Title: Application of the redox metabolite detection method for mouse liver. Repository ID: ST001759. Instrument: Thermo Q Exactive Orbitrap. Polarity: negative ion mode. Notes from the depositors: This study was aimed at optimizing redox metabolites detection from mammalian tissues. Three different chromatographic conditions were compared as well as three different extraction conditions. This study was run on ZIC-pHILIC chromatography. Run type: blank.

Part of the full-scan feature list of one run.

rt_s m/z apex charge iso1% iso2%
634 299.044 1.7e4 - - -
634 464.991 1.6e4 - - -
634 238.128 1.6e4 - - -
635 310.902 2.5e4 - - -
636 224.060 9.3e4 - - -
636 257.982 7.8e4 - - -
636 163.015 3.7e4 - - -
636 136.999 3.6e4 - - -
636 426.938 3.3e4 - - -
636 152.989 2.3e4 - - -
636 393.981 1.8e4 - - -
636 168.030 1.7e4 - - -
636 190.015 1.6e4 - - -
636 259.984 1.6e4 - - -
639 365.975 6.0e4 - - -
639 146.966 4.1e4 - - -
639 144.992 2.2e4 - - -
639 221.155 1.7e4 - - -
641 515.288 8.4e4 - - -
641 297.883 4.5e4 - - -
641 221.182 4.0e4 - - -
641 292.891 3.5e4 - - -
641 125.024 2.4e4 - - -
641 279.127 2.3e4 - - -
641 296.617 2.2e4 - - -
641 153.031 2.2e4 - - -
641 344.979 1.8e4 - - -
641 197.097 1.7e4 - - -
643 168.949 2.8e4 - - -
643 156.955 2.5e4 - - -
643 172.917 2.3e4 - - -
645 99.009 7.8e4 - - -
645 141.056 2.8e4 - - -
645 149.010 2.3e4 - - -
645 172.106 2.0e4 - - -
645 172.025 1.9e4 - - -
645 109.029 1.9e4 - - -
645 86.025 1.9e4 - - -
645 169.135 1.6e4 - - -
645 155.002 1.6e4 - - -
645 138.942 1.6e4 - - -
647 276.932 2.8e4 - - -
647 125.900 2.7e4 - - -
647 96.985 2.5e4 - - -
647 278.881 2.3e4 - - -
647 166.040 2.3e4 - - -
647 244.985 2.1e4 - - -
647 134.923 1.9e4 - - -
647 169.098 1.8e4 - - -
647 113.097 1.7e4 - - -
647 113.036 1.7e4 - - -
647 510.253 1.6e4 - - -
650 297.883 4.1e4 - - -
650 139.015 3.2e4 - - -
650 163.113 3.0e4 - - -
650 201.077 2.6e4 - - -
650 213.150 2.1e4 - - -
652 223.076 2.9e4 - - -
652 163.077 2.8e4 - - -
652 111.020 2.1e4 - - -
652 168.911 1.8e4 - - -
652 234.921 1.8e4 - - -
652 161.036 1.8e4 - - -
652 297.244 1.7e4 - - -
654 213.143 2.8e4 - - -
654 161.894 2.7e4 - - -
654 164.939 2.5e4 - - -
654 116.072 2.4e4 - - -
654 150.938 2.1e4 - - -
654 312.849 1.7e4 - - -
654 197.082 1.7e4 - - -
656 239.871 9.9e4 - - -
656 313.931 4.5e4 - - -
656 156.895 3.8e4 - - -
656 306.897 2.8e4 - - -
656 346.878 2.1e4 - - -
656 128.997 2.1e4 - - -
656 350.870 1.9e4 - - -
656 124.040 1.8e4 - - -
658 162.893 7.4e4 - - -
658 159.894 5.0e4 - - -
658 158.893 3.4e4 - - -
658 255.901 2.6e4 - - -
658 318.848 2.1e4 - - -
658 262.853 1.7e4 - - -
658 155.947 1.7e4 - - -
658 83.050 1.7e4 - - -
658 137.987 1.6e4 - - -
658 97.030 1.6e4 - - -
661 324.988 8.9e4 - - -
661 512.269 6.2e4 1 31 -
661 478.264 4.0e4 - - -
661 460.253 3.3e4 - - -
661 168.030 1.9e4 - - -
661 298.157 1.9e4 - - -
661 149.010 1.8e4 - - -
661 316.848 1.6e4 - - -
663 201.982 9.4e4 - - -
663 426.937 6.8e4 - - -
663 139.007 6.2e4 - - -
